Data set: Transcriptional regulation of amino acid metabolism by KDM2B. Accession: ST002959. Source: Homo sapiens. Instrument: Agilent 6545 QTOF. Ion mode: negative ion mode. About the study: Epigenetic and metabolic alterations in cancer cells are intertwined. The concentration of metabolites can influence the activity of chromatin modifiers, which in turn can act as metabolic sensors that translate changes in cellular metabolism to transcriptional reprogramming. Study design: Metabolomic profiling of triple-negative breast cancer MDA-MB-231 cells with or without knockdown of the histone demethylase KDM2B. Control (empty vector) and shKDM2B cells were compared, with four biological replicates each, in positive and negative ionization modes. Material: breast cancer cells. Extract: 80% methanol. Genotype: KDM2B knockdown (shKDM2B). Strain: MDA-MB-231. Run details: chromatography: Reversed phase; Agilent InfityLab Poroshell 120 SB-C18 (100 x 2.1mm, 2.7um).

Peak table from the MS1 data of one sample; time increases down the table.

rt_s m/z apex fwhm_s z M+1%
911 493.091 1.7e5 4 1 25
911 447.086 1.3e5 4 1 26
911 538.117 5.8e4 5 - -
911 557.006 5.1e4 23 - -
911 501.018 5.0e4 4 - -
911 477.018 4.7e4 7 - -
911 278.057 4.5e4 41 - -
911 603.008 4.5e4 17 - -
911 621.017 3.6e4 8 - -
912 381.108 5.5e4 3 - -
912 525.031 5.4e4 3 - -
912 499.002 4.9e4 20 - -
912 535.020 5.7e4 4 - -
912 459.009 3.8e4 6 - -
913 431.015 4.3e4 3 - -
913 331.249 3.4e4 8 - -
914 315.254 9.7e4 11 - -
914 615.048 6.1e4 5 - -
914 719.013 4.9e4 19 - -
914 541.012 4.5e4 5 - -
914 755.034 3.5e4 9 - -
914 469.029 6.5e4 18 - -
914 597.018 6.4e4 22 - -
914 535.003 6.1e4 20 - -
914 563.034 5.6e4 10 - -
914 747.046 5.2e4 42 - -
914 507.007 5.0e4 17 - -
914 500.999 4.6e4 17 - -
914 435.008 4.5e4 67 - -
914 371.015 3.8e4 44 - -
914 589.011 3.8e4 3 - -
914 659.014 3.6e4 27 - -
914 779.015 3.5e4 6 - -
915 163.039 8.1e4 37 - -
915 509.005 5.6e4 7 - -
915 811.059 4.1e4 46 - -
915 479.014 4.1e4 4 - -
916 117.018 1.7e5 242 - -
916 311.223 9.7e4 6 1 23
916 355.195 7.8e4 10 - -
